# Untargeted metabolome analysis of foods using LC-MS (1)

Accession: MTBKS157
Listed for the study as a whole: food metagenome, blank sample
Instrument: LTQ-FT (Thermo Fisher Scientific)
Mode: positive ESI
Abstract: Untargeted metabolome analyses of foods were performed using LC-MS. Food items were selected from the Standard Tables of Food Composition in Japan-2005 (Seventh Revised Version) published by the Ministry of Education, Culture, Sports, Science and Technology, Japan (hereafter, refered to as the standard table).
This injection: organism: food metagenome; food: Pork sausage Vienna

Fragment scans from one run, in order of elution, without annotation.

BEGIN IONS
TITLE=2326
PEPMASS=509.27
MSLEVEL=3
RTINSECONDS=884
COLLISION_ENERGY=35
347.1191 999
348.2508 103
END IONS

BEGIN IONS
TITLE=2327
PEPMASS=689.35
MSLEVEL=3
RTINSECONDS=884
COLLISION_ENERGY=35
336.5520 46
347.2381 230
348.2571 55
365.2366 283
366.1205 33
407.0989 54
468.6114 106
509.3591 972
510.2429 60
527.2556 999
528.2217 143
528.9999 42
629.4324 488
630.3215 166
671.4305 182
672.5905 71
END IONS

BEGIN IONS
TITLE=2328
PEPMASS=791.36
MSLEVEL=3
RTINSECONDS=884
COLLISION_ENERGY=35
250.1797 38
306.3085 58
347.2109 97
467.2620 118
509.1858 609
510.4634 42
629.3304 683
630.4594 66
671.2707 538
672.5302 85
731.3837 999
732.4141 432
END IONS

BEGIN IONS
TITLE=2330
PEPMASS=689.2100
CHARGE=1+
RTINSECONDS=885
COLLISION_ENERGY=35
347.1356 327
365.2781 441
467.3047 36
509.2289 626
510.1188 33
527.2397 999
528.3924 111
629.3884 348
630.3469 50
671.3507 46
END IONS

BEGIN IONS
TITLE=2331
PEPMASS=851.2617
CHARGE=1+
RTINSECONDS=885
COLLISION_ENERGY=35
347.1420 85
365.1309 78
467.3801 47
509.2864 320
527.2557 529
528.3356 39
629.2996 139
671.3204 326
689.3065 999
690.4173 82
731.3918 40
791.3647 528
792.4045 67
833.3690 79
END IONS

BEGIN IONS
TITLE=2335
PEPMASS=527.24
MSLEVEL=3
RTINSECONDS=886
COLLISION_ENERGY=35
347.2529 297
365.1540 999
366.1194 47
467.2609 425
END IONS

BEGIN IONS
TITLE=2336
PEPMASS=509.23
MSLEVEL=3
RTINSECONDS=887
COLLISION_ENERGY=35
347.1496 999
END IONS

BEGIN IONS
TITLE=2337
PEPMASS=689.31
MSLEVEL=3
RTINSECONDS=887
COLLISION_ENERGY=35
347.2557 119
365.2866 195
467.1736 36
509.3140 441
527.2661 999
528.2581 77
629.3641 314
672.2471 39
END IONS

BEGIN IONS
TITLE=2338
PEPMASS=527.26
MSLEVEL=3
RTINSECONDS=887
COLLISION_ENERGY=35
347.2012 309
365.1262 999
408.4811 52
467.3391 521
509.0654 104
END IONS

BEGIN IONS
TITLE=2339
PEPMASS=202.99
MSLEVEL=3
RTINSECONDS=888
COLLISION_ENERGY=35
143.1178 999
185.0411 175
END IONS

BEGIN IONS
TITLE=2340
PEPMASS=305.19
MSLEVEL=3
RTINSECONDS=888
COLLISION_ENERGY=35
142.8343 370
203.1096 252
244.9667 999
287.2077 357
END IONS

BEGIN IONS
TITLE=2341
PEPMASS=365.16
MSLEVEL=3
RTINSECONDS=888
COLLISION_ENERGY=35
185.1616 71
203.0069 999
204.0114 142
215.1363 132
245.0741 105
305.2389 767
335.4711 110
347.2326 531
END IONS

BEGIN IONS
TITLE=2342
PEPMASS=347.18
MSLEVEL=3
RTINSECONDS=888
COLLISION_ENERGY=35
180.3288 230
185.0598 999
223.5126 75
317.0560 181
329.2003 62
END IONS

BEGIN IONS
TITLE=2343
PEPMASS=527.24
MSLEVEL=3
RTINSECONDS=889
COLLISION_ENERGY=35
304.8505 89
347.0963 704
348.1948 121
365.1976 999
366.3875 93
407.8997 60
467.3079 686
468.3474 106
509.3632 130
510.1822 83
END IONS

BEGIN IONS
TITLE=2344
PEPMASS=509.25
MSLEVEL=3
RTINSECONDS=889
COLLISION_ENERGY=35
347.1589 999
348.2074 170
END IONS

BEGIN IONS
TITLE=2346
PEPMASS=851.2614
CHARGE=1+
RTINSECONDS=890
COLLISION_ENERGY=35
347.2085 68
365.2060 67
509.2865 272
527.2319 407
629.3607 121
671.3485 312
689.3474 999
690.4496 106
731.3354 36
791.3345 422
792.4528 62
833.3350 101
END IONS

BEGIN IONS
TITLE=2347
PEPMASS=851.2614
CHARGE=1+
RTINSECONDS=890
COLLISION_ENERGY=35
347.1787 61
365.1232 60
509.2446 268
510.2501 60
527.2195 429
528.3577 153
629.3859 138
630.3751 33
671.2963 245
672.4124 98
689.3225 999
690.3277 365
791.3105 360
792.3973 148
833.5331 32
END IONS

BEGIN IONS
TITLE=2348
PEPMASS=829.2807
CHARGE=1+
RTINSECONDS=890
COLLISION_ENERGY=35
325.1231 157
326.2291 143
463.0291 367
487.6846 423
505.0682 999
522.9963 256
641.6227 210
650.0765 458
680.7299 425
704.8853 962
756.0109 200
END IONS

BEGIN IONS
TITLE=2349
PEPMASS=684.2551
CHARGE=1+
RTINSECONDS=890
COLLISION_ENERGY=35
291.1594 261
313.0017 96
468.3049 89
471.0452 163
486.7161 999
505.0469 102
507.5150 252
521.9977 279
528.3571 591
530.1357 207
538.3979 77
550.2415 171
558.9348 348
585.7151 158
586.4579 203
624.0473 308
646.2482 510
647.9858 595
648.9710 633
665.0967 814
666.8929 925
675.0222 359
END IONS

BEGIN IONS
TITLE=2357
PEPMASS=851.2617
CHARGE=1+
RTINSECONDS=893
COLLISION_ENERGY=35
347.2426 58
365.2567 57
509.3281 207
527.2422 383
629.3104 77
671.3173 193
689.3423 999
690.3307 84
791.3083 310
792.4183 61
833.4417 83
END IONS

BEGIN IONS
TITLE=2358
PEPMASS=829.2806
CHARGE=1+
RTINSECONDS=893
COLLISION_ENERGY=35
325.1581 181
505.2318 277
554.3551 164
558.6320 351
588.5798 104
591.1860 164
629.0103 108
658.9532 216
666.9157 134
690.2110 249
709.6900 42
712.0427 184
732.1701 999
758.9337 95
767.4922 520
778.2066 535
793.7745 161
811.1211 347
812.4468 91
END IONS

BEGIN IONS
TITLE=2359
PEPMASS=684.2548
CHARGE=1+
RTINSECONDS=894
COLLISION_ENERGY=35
324.8398 87
341.3248 112
343.0009 356
380.9907 80
424.1320 178
462.5064 45
473.4160 146
477.9343 115
486.1732 84
487.0710 259
507.9750 103
522.3718 103
527.1307 421
528.4144 999
531.0739 178
555.1243 153
558.9760 53
585.6902 80
622.4727 209
624.9523 68
635.0645 120
647.8645 153
648.8604 417
665.6496 359
666.6684 453
667.2829 275
END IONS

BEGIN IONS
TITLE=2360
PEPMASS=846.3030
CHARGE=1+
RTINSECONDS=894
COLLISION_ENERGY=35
504.1697 553
524.4015 199
539.2022 238
600.8978 274
649.3351 271
666.0219 108
684.5481 317
689.3557 239
690.4249 999
728.5640 176
730.6964 215
747.8345 364
808.0049 80
827.8720 116
END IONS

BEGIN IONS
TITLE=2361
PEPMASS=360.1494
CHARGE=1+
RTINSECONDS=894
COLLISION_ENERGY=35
288.8505 36
324.8789 999
342.1527 99
342.8775 80
END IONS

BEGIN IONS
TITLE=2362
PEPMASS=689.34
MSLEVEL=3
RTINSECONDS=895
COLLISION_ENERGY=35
347.4402 46
365.3611 268
467.2731 72
509.2701 243
527.3266 999
629.2585 297
671.5165 32
END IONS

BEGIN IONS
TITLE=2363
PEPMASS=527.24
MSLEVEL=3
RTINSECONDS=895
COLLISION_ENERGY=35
305.2260 50
347.1489 177
365.2455 999
437.3077 37
467.2475 193
468.3088 79
END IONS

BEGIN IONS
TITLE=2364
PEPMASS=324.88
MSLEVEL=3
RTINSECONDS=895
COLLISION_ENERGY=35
126.8522 83
144.9798 444
162.8407 999
246.8568 134
252.8307 167
271.1513 553
287.4424 145
288.3807 309
289.0438 405
END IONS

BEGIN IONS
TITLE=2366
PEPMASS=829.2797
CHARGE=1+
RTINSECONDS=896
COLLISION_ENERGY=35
343.3900 283
483.9650 158
486.3866 999
611.5468 456
650.0880 221
667.7369 215
690.3600 270
811.5377 853
END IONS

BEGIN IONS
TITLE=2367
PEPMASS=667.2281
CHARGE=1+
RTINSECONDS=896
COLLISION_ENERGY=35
324.9092 380
345.1442 368
486.7446 253
550.0008 188
648.5754 309
649.8893 999
650.5488 200
END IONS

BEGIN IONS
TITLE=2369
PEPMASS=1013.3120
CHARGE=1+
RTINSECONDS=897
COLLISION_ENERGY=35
347.2217 44
509.2560 180
527.2939 197
629.3032 45
671.2438 392
689.3704 533
731.2587 32
791.4252 211
833.3503 460
851.4117 999
893.4355 184
953.4547 921
995.3899 42
END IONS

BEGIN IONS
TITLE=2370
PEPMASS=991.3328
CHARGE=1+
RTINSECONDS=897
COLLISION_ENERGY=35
691.0505 142
735.5352 999
END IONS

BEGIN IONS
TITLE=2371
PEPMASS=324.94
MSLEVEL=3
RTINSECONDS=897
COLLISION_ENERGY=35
126.9647 206
144.5324 200
162.9545 999
246.6953 226
270.8530 730
288.9635 845
END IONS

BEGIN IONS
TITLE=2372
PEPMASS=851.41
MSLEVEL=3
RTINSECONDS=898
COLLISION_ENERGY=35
321.0741 67
347.0810 196
509.3101 607
527.2300 725
671.3930 999
672.4557 94
689.4011 551
791.2332 808
END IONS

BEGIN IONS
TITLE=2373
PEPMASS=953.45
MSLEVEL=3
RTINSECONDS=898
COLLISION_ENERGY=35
467.1227 289
508.4174 90
509.5490 36
588.9608 129
591.1879 36
629.2578 150
671.4225 214
683.4880 40
731.2894 83
791.4980 760
833.5634 546
893.3940 999
END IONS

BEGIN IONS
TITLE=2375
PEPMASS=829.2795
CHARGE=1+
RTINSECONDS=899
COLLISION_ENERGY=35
325.1873 999
450.7922 243
486.8499 771
509.0568 419
529.1364 143
623.2963 514
648.9158 185
666.5908 162
689.4561 57
690.6440 247
692.5869 168
712.1956 476
731.2383 152
747.4720 261
774.7399 479
790.4113 67
793.1212 410
806.6545 251
809.8928 150
811.0685 901
END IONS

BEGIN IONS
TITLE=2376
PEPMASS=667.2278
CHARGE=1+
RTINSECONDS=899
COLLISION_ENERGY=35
486.9313 197
529.1398 199
576.9981 217
648.9097 77
650.2457 999
END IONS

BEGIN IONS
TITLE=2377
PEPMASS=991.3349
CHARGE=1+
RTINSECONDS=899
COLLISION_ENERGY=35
928.6379 986
973.5294 999
END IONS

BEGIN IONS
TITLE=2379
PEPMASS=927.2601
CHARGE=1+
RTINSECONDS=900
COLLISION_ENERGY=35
585.2447 239
769.3328 124
851.4609 999
END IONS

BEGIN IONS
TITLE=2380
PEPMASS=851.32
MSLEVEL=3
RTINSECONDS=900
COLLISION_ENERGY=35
347.2268 56
365.2598 338
467.1407 73
509.2421 822
527.3859 419
629.4738 179
671.4791 626
672.2223 33
689.4154 999
791.4177 701
820.9141 47
END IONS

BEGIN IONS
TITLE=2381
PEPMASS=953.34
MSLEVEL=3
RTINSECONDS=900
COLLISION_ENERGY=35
347.1761 31
467.3116 37
509.3125 109
569.2960 36
629.3821 208
671.3259 185
731.2125 84
791.3899 200
833.5020 208
893.3414 999
894.1091 32
END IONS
